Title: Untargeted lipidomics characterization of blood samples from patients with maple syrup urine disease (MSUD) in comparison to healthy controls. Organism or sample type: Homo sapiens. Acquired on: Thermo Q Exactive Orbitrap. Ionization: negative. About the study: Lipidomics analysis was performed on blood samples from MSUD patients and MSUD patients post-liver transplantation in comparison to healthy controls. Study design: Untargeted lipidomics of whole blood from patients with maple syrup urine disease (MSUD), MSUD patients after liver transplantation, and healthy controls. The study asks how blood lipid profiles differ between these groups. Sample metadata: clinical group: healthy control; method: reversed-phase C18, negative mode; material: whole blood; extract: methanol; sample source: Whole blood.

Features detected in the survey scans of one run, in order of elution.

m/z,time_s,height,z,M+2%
242.176,132,3.4e4,-,-
522.240,132,2.8e4,-,-
708.408,132,2.4e4,-,-
342.247,133,1.7e5,-,-
1146.712,133,1.7e5,1,23
566.346,133,1.6e5,1,-
514.244,133,1.6e5,2,-
706.394,133,1.4e5,-,-
662.366,133,1.2e5,1,-
634.373,133,1.0e5,-,-
365.236,133,6.0e4,-,-
750.418,133,3.0e4,-,-
267.233,134,1.4e5,-,-
463.343,134,6.5e4,-,-
603.301,134,3.4e4,-,-
229.144,134,2.6e4,-,-
630.378,134,1.8e5,1,-
598.373,134,9.7e4,1,-
490.375,134,8.8e4,-,-
613.396,134,7.4e4,-,-
508.305,134,7.2e4,-,-
999.642,134,6.1e4,-,-
327.254,134,5.7e4,-,-
482.255,134,3.9e4,-,-
491.338,134,2.9e4,-,-
299.149,134,2.4e4,-,-
725.388,135,2.4e5,1,-
560.298,135,1.8e5,-,-
648.352,135,1.4e5,1,-
696.410,135,1.2e5,-,-
564.331,135,8.0e4,-,-
662.404,135,7.9e4,-,-
618.798,135,6.3e4,2,-
1101.579,135,5.0e4,1,-
1137.640,135,4.5e4,1,-
858.477,135,3.9e4,-,-
457.317,136,2.4e5,1,-
717.519,136,2.2e5,1,-
726.457,136,1.7e5,1,-
510.320,136,1.6e5,-,-
680.414,136,1.6e5,1,-
921.498,136,1.4e5,1,29
1161.641,136,1.3e5,1,61
319.228,136,1.2e5,-,-
608.357,136,1.2e5,-,-
890.575,136,1.2e5,1,-
1133.610,136,9.6e4,1,-
464.314,136,7.8e4,-,-
1163.582,136,7.5e4,1,-
610.373,136,7.1e4,-,-
419.317,136,5.4e4,-,-
666.399,136,5.4e4,-,-
674.367,136,5.2e4,-,-
732.410,136,4.9e4,-,-
567.289,136,4.5e4,2,-
846.478,136,4.4e4,-,-
368.263,136,3.8e4,-,-
584.336,136,3.3e4,-,-
720.410,136,2.9e4,-,-
576.331,136,2.5e5,1,-
385.236,136,2.5e5,-,-
466.330,136,2.2e5,-,-
506.247,136,2.1e5,-,-
914.504,136,2.1e5,-,-
916.519,136,2.1e5,1,-
622.372,136,8.8e4,-,-
496.305,136,8.0e4,-,-
734.425,136,7.9e4,-,-
325.166,136,7.5e4,-,-
710.427,136,7.2e4,-,-
511.400,136,6.8e4,-,-
421.332,136,6.3e4,-,-
912.488,136,6.2e4,1,-
651.340,136,5.1e4,-,-
1135.585,136,5.1e4,1,-
1079.637,136,4.7e4,-,-
546.401,136,4.5e4,-,-
620.357,136,4.2e4,-,-
610.246,136,4.2e4,-,-
297.047,136,3.6e4,-,-
704.379,136,3.5e4,-,-
646.373,136,3.0e4,-,-
580.299,136,2.7e4,-,-
343.995,136,2.2e4,-,-
676.383,137,1.3e5,1,-
535.304,137,1.0e5,-,-
436.751,137,8.5e4,-,-
513.416,137,6.5e4,-,-
494.325,137,6.0e4,-,-
590.347,137,4.3e4,-,-
505.239,137,4.1e4,-,-
513.236,137,3.7e4,-,-
1013.501,137,3.0e4,-,-
788.508,138,2.2e5,1,17
412.343,138,6.7e4,-,-
894.525,138,4.3e4,-,-
449.327,138,3.9e4,-,-
305.023,138,3.8e4,-,-
660.388,138,3.7e4,-,-
271.119,138,2.7e4,-,-
411.348,138,2.5e4,-,-
183.065,138,2.3e4,-,-
609.528,138,1.9e5,1,-
489.277,138,1.8e5,-,-
209.492,138,1.4e5,-,-
437.256,138,1.3e5,-,-
573.453,138,1.2e5,1,-
506.748,138,1.2e5,2,-
585.438,138,1.1e5,-,-
1091.560,138,1.0e5,-,-
688.383,138,9.8e4,-,-
915.507,138,8.8e4,-,-
225.025,138,6.3e4,-,-
224.027,138,6.3e4,-,-
873.569,138,6.1e4,-,-
493.353,138,5.5e4,-,-
674.403,138,4.7e4,-,-
593.287,138,4.2e4,-,-
627.411,138,3.6e4,-,-
173.117,138,3.4e4,-,-
418.326,138,2.4e4,-,-
1119.590,139,2.4e5,1,34
534.320,139,2.2e5,-,-
692.451,139,2.2e5,-,-
694.431,139,1.4e5,1,-
559.292,139,1.3e5,2,-
504.310,139,1.3e5,-,-
492.344,139,1.0e5,-,-
492.310,139,9.5e4,-,-
564.367,139,7.0e4,-,-
602.347,139,6.3e4,-,-
609.247,139,5.7e4,-,-
636.388,139,5.2e4,-,-
565.447,139,4.0e4,-,-
156.980,139,3.8e4,-,-
1137.597,139,3.7e4,-,-
469.029,139,3.3e4,-,-
287.994,139,2.8e4,-,-
759.446,140,1.7e5,1,22
333.265,140,1.1e5,-,-
665.356,140,1.1e5,1,-
906.500,140,1.0e5,1,-
563.335,140,1.0e5,-,-
471.333,140,8.9e4,-,-
389.270,140,6.6e4,-,-
719.451,140,6.6e4,-,-
638.404,140,6.5e4,-,-
306.201,140,6.4e4,-,-
543.297,140,6.4e4,-,-
602.427,140,5.2e4,-,-
387.026,140,4.9e4,-,-
700.383,140,4.4e4,-,-
294.135,140,4.3e4,-,-
589.447,140,3.9e4,-,-
862.507,140,3.8e4,-,-
212.979,140,3.7e4,-,-
339.290,140,3.2e4,-,-
604.362,140,1.8e5,1,-
332.174,140,1.4e5,2,-
594.378,140,1.1e5,-,-
905.503,140,1.1e5,-,-
552.368,140,5.5e4,-,-
860.492,140,5.5e4,1,-
908.515,140,4.5e4,-,-
967.537,140,4.1e4,-,-
548.335,140,4.0e4,-,-
355.285,140,3.6e4,-,-
785.458,140,3.5e4,-,-
550.351,140,3.1e4,-,-
150.001,140,2.8e4,-,-
433.332,141,1.9e5,1,-
491.338,141,1.4e5,-,-
592.362,141,1.1e5,-,-
893.522,141,1.0e5,-,-
720.448,141,9.6e4,-,-
889.491,141,9.1e4,-,-
415.322,141,7.1e4,-,-
423.288,141,7.1e4,-,-
301.217,141,6.4e4,-,-
1079.590,141,6.1e4,-,-
650.405,141,5.4e4,-,-
664.420,141,5.3e4,-,-
641.427,141,4.8e4,-,-
846.550,141,4.3e4,-,-
573.791,141,4.1e4,-,-
616.362,141,4.0e4,-,-
135.044,141,4.0e4,-,-
330.291,141,3.9e4,-,-
285.271,141,3.7e4,-,-
219.175,141,3.0e4,-,-
223.020,141,2.8e4,-,-
669.362,142,1.9e5,-,-
431.317,142,1.4e5,1,-
628.362,142,9.0e4,-,-
560.335,142,8.8e4,-,-
722.461,142,6.7e4,-,-
1075.565,142,6.6e4,-,-
159.978,142,2.3e4,-,-
486.250,143,9.9e4,-,-
351.203,143,5.0e4,-,-
